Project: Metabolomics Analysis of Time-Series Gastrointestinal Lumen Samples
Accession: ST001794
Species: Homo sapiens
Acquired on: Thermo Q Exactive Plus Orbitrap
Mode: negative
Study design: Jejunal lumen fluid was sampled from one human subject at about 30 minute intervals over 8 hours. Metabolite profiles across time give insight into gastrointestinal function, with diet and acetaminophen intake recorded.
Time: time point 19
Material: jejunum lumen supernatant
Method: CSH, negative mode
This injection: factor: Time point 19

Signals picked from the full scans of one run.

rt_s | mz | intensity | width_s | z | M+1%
413 | 213.0224 | 1.3e5 | 4 | - | -
413 | 155.9454 | 1.7e5 | 3 | - | -
413 | 230.0480 | 1.9e5 | 7 | - | -
413 | 220.0191 | 1.4e5 | 4 | - | -
413 | 126.0908 | 7.0e4 | 24 | - | -
413 | 242.9844 | 6.4e4 | 20 | - | -
413 | 142.0395 | 6.2e4 | 10 | - | -
413 | 138.0181 | 6.0e4 | 9 | - | -
414 | 213.0189 | 1.5e5 | 4 | - | -
414 | 705.5519 | 6.6e4 | 1 | - | -
414 | 141.0459 | 1.0e5 | 9 | - | -
414 | 300.9112 | 6.6e4 | 5 | - | -
415 | 288.9078 | 1.7e5 | 12 | - | -
415 | 137.0259 | 1.6e5 | 12 | - | -
415 | 627.5190 | 1.4e5 | 4 | - | -
415 | 269.2477 | 1.2e5 | 2 | - | -
415 | 393.2942 | 1.9e5 | 13 | - | -
415 | 496.8885 | 6.5e4 | 8 | - | -
415 | 215.0800 | 5.6e4 | 7 | - | -
416 | 212.0959 | 2.2e5 | 20 | - | -
416 | 418.9118 | 1.4e5 | 2 | - | -
416 | 239.0943 | 5.7e4 | 2 | - | -
416 | 381.0081 | 1.6e5 | 4 | - | -
416 | 508.9347 | 6.3e4 | 5 | - | -
417 | 391.3024 | 6.7e4 | 3 | - | -
417 | 316.9833 | 6.2e4 | 11 | - | -
417 | 213.1353 | 1.4e5 | 7 | - | -
417 | 218.9624 | 5.8e4 | 4 | - | -
417 | 653.5346 | 1.2e5 | 3 | - | -
417 | 116.0239 | 6.6e4 | 3 | - | -
417 | 215.0811 | 6.1e4 | 7 | - | -
418 | 658.5663 | 2.3e5 | 3 | 1 | 46
418 | 634.5214 | 1.2e5 | 3 | - | -
418 | 140.9840 | 1.1e5 | 3 | - | -
418 | 359.1521 | 6.3e4 | 4 | - | -
418 | 291.0430 | 6.1e4 | 6 | - | -
418 | 215.0670 | 6.0e4 | 4 | - | -
418 | 269.0875 | 6.2e4 | 4 | - | -
418 | 297.9968 | 1.2e5 | 2 | - | -
418 | 412.9167 | 6.4e4 | 5 | - | -
419 | 210.9304 | 2.8e5 | 40 | - | -
419 | 214.0648 | 1.4e5 | 4 | - | -
419 | 507.5123 | 1.1e5 | 3 | - | -
419 | 445.3527 | 9.5e4 | 3 | - | -
419 | 325.1833 | 1.9e5 | 15 | - | -
419 | 500.9146 | 5.7e4 | 3 | - | -
420 | 213.0186 | 1.4e5 | 1 | - | -
420 | 256.0820 | 5.8e4 | 3 | - | -
420 | 446.2222 | 6.5e4 | 2 | - | -
420 | 527.4460 | 1.8e5 | 3 | - | -
420 | 213.0210 | 1.5e5 | 4 | - | -
421 | 135.0344 | 2.4e5 | 6 | - | -
422 | 332.2695 | 6.0e4 | 5 | - | -
422 | 128.0031 | 5.9e4 | 3 | - | -
422 | 140.9844 | 1.2e5 | 6 | - | -
422 | 680.5539 | 1.1e5 | 3 | - | -
422 | 116.0238 | 6.3e4 | 29 | - | -
422 | 298.1293 | 1.9e5 | 2 | - | -
422 | 655.5056 | 1.3e5 | 3 | - | -
422 | 305.0586 | 1.1e5 | 2 | - | -
422 | 300.9112 | 6.5e4 | 6 | - | -
422 | 129.0541 | 6.0e4 | 5 | - | -
423 | 211.2263 | 2.2e5 | 5 | - | -
423 | 282.2510 | 1.4e5 | 4 | - | -
423 | 212.0993 | 1.9e5 | 9 | - | -
423 | 679.5506 | 2.5e5 | 4 | - | -
423 | 156.9420 | 1.3e5 | 2 | - | -
423 | 440.9478 | 1.1e5 | 9 | - | -
423 | 383.1736 | 6.0e4 | 2 | - | -
423 | 269.0876 | 6.0e4 | 4 | - | -
423 | 278.9377 | 6.0e4 | 4 | - | -
423 | 214.1269 | 5.9e4 | 16 | - | -
424 | 287.9934 | 5.8e4 | 5 | - | -
424 | 439.2824 | 1.2e5 | 2 | - | -
424 | 218.9624 | 1.0e5 | 4 | - | -
424 | 233.1539 | 1.0e5 | 5 | - | -
424 | 274.9708 | 1.0e5 | 3 | - | -
425 | 256.0819 | 1.1e5 | 4 | - | -
425 | 215.0807 | 7.8e4 | 4 | - | -
425 | 213.0189 | 1.5e5 | 6 | - | -
425 | 220.9948 | 1.1e5 | 4 | - | -
425 | 284.2667 | 1.2e5 | 3 | - | -
426 | 292.9450 | 1.1e5 | 3 | - | -
426 | 508.9351 | 9.9e4 | 6 | - | -
426 | 508.3479 | 6.4e4 | 12 | - | -
426 | 146.0232 | 1.0e5 | 17 | - | -
426 | 448.9955 | 6.4e4 | 11 | - | -
426 | 138.0181 | 6.3e4 | 5 | - | -
426 | 269.2479 | 6.0e4 | 11 | - | -
427 | 240.9446 | 1.1e5 | 15 | - | -
427 | 287.9934 | 1.1e5 | 4 | - | -
427 | 316.9832 | 1.2e5 | 1 | - | -
427 | 300.9113 | 6.6e4 | 7 | - | -
428 | 212.0959 | 2.4e5 | 16 | - | -
428 | 292.8905 | 2.0e5 | 32 | - | -
428 | 137.0260 | 1.6e5 | 2 | - | -
428 | 215.0809 | 9.7e4 | 2 | - | -
428 | 212.0516 | 2.6e5 | 3 | - | -
429 | 336.9631 | 1.2e5 | 4 | - | -
429 | 135.0344 | 2.4e5 | 6 | - | -
429 | 211.2261 | 2.0e5 | 3 | - | -
429 | 213.1352 | 1.5e5 | 17 | - | -
429 | 141.0089 | 1.1e5 | 2 | - | -
429 | 381.0080 | 2.0e5 | 5 | - | -
429 | 374.8936 | 1.1e5 | 4 | - | -
429 | 142.0394 | 1.0e5 | 3 | - | -
429 | 239.0947 | 6.5e4 | 5 | - | -
429 | 215.0807 | 6.0e4 | 2 | - | -
429 | 412.9166 | 5.7e4 | 3 | - | -
430 | 155.9455 | 1.5e5 | 3 | - | -
430 | 242.9844 | 6.2e4 | 7 | - | -
430 | 212.0444 | 1.6e5 | 2 | - | -
431 | 212.0550 | 4.4e5 | 24 | - | -
431 | 345.0146 | 9.6e4 | 6 | - | -
431 | 212.1101 | 8.7e4 | 4 | - | -
432 | 215.0808 | 1.0e5 | 2 | - | -
432 | 486.8990 | 1.3e5 | 5 | - | -
432 | 212.1345 | 4.8e5 | 5 | - | -
433 | 284.2667 | 1.5e5 | 8 | - | -
433 | 171.0184 | 6.5e4 | 8 | - | -
433 | 135.0344 | 2.3e5 | 22 | - | -
433 | 310.9012 | 1.8e5 | 4 | - | -
433 | 213.0148 | 1.1e5 | 10 | - | -
433 | 126.0909 | 1.2e5 | 3 | - | -
434 | 212.0512 | 2.1e5 | 2 | - | -
434 | 325.1832 | 1.9e5 | 3 | - | -
434 | 159.9774 | 7.1e4 | 11 | - | -
434 | 426.9810 | 6.4e4 | 3 | - | -
434 | 334.1056 | 5.7e4 | 11 | - | -
434 | 440.9965 | 1.1e5 | 7 | - | -
434 | 292.9450 | 1.1e5 | 5 | - | -
435 | 215.0810 | 9.3e4 | 4 | - | -
435 | 233.9231 | 1.5e5 | 4 | - | -
435 | 447.2167 | 1.1e5 | 3 | - | -
435 | 322.8930 | 9.6e4 | 6 | - | -
435 | 344.9782 | 6.8e4 | 29 | - | -
435 | 214.0123 | 6.0e4 | 24 | - | -
436 | 116.9269 | 1.3e5 | 3 | - | -
436 | 482.3316 | 6.5e4 | 6 | - | -
437 | 137.0260 | 1.4e5 | 5 | - | -
437 | 344.1345 | 1.2e5 | 4 | - | -
437 | 163.1114 | 2.4e5 | 7 | - | -
437 | 311.1677 | 1.9e5 | 8 | - | -
437 | 212.0466 | 1.8e5 | 3 | - | -
437 | 651.6031 | 1.4e5 | 4 | - | -
437 | 434.3372 | 1.2e5 | 9 | - | -
437 | 470.2671 | 6.3e4 | 3 | - | -
438 | 218.9624 | 1.1e5 | 9 | - | -
438 | 215.0814 | 9.8e4 | 4 | - | -
438 | 469.0276 | 6.4e4 | 3 | - | -
438 | 232.9782 | 1.7e5 | 7 | - | -
438 | 264.0157 | 1.1e5 | 3 | - | -
439 | 627.5585 | 2.1e5 | 4 | 1 | 28
439 | 366.9922 | 1.4e5 | 4 | - | -
439 | 654.5779 | 6.5e4 | 2 | - | -
439 | 214.1267 | 6.1e4 | 8 | - | -
439 | 396.9293 | 1.8e5 | 7 | - | -
439 | 157.0105 | 5.9e4 | 5 | - | -
440 | 143.0196 | 1.6e5 | 3 | - | -
440 | 136.9896 | 9.8e4 | 1 | - | -
441 | 118.9679 | 9.5e4 | 8 | - | -
442 | 316.9832 | 1.2e5 | 3 | - | -
442 | 194.9874 | 6.0e4 | 10 | - | -
442 | 240.9443 | 5.9e4 | 2 | - | -
442 | 146.9644 | 1.3e5 | 2 | - | -
442 | 316.1031 | 1.3e5 | 4 | - | -
442 | 508.9352 | 1.2e5 | 6 | - | -
442 | 705.5515 | 1.1e5 | 4 | - | -
442 | 500.9147 | 6.1e4 | 16 | - | -
443 | 344.9292 | 1.6e5 | 3 | - | -
443 | 139.0054 | 3.1e5 | 3 | - | -
444 | 233.9231 | 1.4e5 | 4 | - | -
444 | 226.0898 | 1.1e5 | 2 | - | -
444 | 227.2007 | 1.1e5 | 7 | - | -
444 | 448.9950 | 1.0e5 | 4 | - | -
444 | 119.9454 | 5.6e4 | 10 | - | -
445 | 213.1337 | 1.5e5 | 11 | - | -
445 | 138.0181 | 1.2e5 | 2 | - | -
445 | 211.2256 | 2.4e5 | 2 | - | -
445 | 212.9263 | 2.4e5 | 12 | - | -
445 | 409.2430 | 1.2e5 | 5 | - | -
445 | 240.9443 | 1.2e5 | 2 | - | -
445 | 300.9113 | 7.0e4 | 18 | - | -
446 | 383.1735 | 6.5e4 | 8 | - | -
446 | 220.9948 | 6.0e4 | 13 | - | -
447 | 143.1062 | 3.3e5 | 67 | - | -
447 | 242.9846 | 6.1e4 | 4 | - | -
447 | 359.1519 | 6.1e4 | 17 | - | -
447 | 279.2319 | 6.0e4 | 7 | - | -
447 | 508.3476 | 1.1e5 | 5 | - | -
448 | 215.0811 | 9.7e4 | 2 | - | -
449 | 334.1057 | 5.9e4 | 3 | - | -
449 | 286.1105 | 5.9e4 | 11 | - | -
449 | 215.0809 | 5.8e4 | 2 | - | -
449 | 212.0959 | 2.0e5 | 8 | - | -
449 | 214.0649 | 1.9e5 | 3 | - | -
449 | 119.0235 | 1.1e5 | 4 | - | -
450 | 213.0148 | 6.0e4 | 5 | - | -
451 | 137.0259 | 1.4e5 | 6 | - | -
451 | 287.9935 | 1.1e5 | 4 | - | -
